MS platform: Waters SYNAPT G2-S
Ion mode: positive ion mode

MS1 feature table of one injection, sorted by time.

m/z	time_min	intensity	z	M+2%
380.295	20.20	4.4e2	-	-
241.235	20.20	4.0e2	-	-
482.403	20.20	3.4e2	-	-
694.181	20.20	3.2e2	-	-
460.479	20.20	3.1e2	-	-
173.079	20.20	2.9e2	-	-
310.222	20.20	2.4e2	-	-
805.241	20.28	5.6e2	-	-
307.202	20.28	5.2e2	-	-
315.177	20.28	5.0e2	-	-
469.389	20.28	2.3e2	-	-
503.111	20.34	6.3e2	-	-
193.170	20.34	4.1e2	-	-
343.298	20.34	3.8e2	-	-
732.545	20.34	3.7e2	-	-
825.772	20.34	3.6e2	-	-
809.740	20.34	3.6e2	-	-
250.192	20.34	3.0e2	-	-
752.240	20.42	9.7e2	-	-
781.140	20.42	7.6e2	-	-
551.638	20.42	7.2e2	-	-
708.131	20.42	5.5e2	-	-
271.151	20.42	4.8e2	-	-
117.114	20.42	4.3e2	-	-
797.734	20.42	3.5e2	-	-
680.479	20.42	3.3e2	-	-
487.505	20.47	8.1e2	-	-
600.472	20.47	5.8e2	-	-
836.756	20.47	4.8e2	-	-
379.192	20.47	4.6e2	-	-
615.171	20.47	2.8e2	-	-
499.146	20.47	2.5e2	-	-
837.761	20.53	4.6e2	-	-
400.981	20.53	3.7e2	-	-
821.735	20.53	3.5e2	-	-
792.672	20.53	3.3e2	-	-
405.224	20.53	2.7e2	-	-
176.127	20.53	2.5e2	-	-
196.188	20.53	2.1e2	-	-
155.087	20.61	6.2e2	-	-
343.294	20.61	5.3e2	-	-
119.087	20.61	4.2e2	-	-
584.474	20.61	3.3e2	-	-
236.165	20.61	3.2e2	-	-
761.394	20.61	3.2e2	-	-
846.652	20.61	2.6e2	-	-
368.427	20.67	8.9e2	-	-
710.210	20.67	5.3e2	-	-
363.312	20.67	4.6e2	-	-
376.355	20.67	4.0e2	-	-
750.562	20.67	3.6e2	-	-
796.729	20.75	5.9e2	-	-
520.330	20.75	3.7e2	-	-
805.415	20.75	3.0e2	-	-
178.873	20.75	2.6e2	-	-
664.461	20.81	6.4e2	-	-
259.283	20.81	4.3e2	-	-
319.115	20.81	3.3e2	-	-
445.296	20.81	3.1e2	-	-
117.091	20.81	2.1e2	-	-
388.397	20.89	5.5e2	-	-
781.160	20.89	5.4e2	-	-
399.254	20.89	4.2e2	-	-
340.393	20.89	3.9e2	-	-
708.122	20.89	3.6e2	-	-
287.125	20.89	3.4e2	-	-
782.143	20.95	6.1e2	-	-
461.197	20.95	4.7e2	-	-
266.196	20.95	4.2e2	-	-
483.217	20.95	4.2e2	-	-
753.239	20.95	3.9e2	-	-
211.182	20.95	3.4e2	-	-
459.281	20.95	3.0e2	-	-
483.180	20.95	3.0e2	-	-
373.218	20.95	2.9e2	-	-
686.436	20.95	2.5e2	-	-
805.246	21.00	4.3e2	-	-
705.493	21.00	3.1e2	-	-
253.142	21.00	3.1e2	-	-
389.192	21.00	3.0e2	-	-
816.638	21.00	2.7e2	-	-
476.300	21.00	2.3e2	-	-
838.234	21.08	5.1e2	-	-
246.125	21.08	4.1e2	-	-
175.146	21.08	3.1e2	-	-
268.978	21.08	2.9e2	-	-
665.386	21.08	2.7e2	-	-
393.210	21.08	2.6e2	-	-
239.147	21.14	5.6e2	-	-
823.749	21.14	4.6e2	-	-
709.126	21.14	4.5e2	-	-
561.375	21.14	4.3e2	-	-
605.399	21.14	3.3e2	-	-
234.082	21.14	3.2e2	-	-
391.341	21.14	2.7e2	-	-
614.178	21.22	8.6e2	-	-
834.749	21.22	4.9e2	-	-
794.724	21.22	4.6e2	-	-
149.045	21.22	4.1e2	-	-
329.191	21.22	3.2e2	-	-
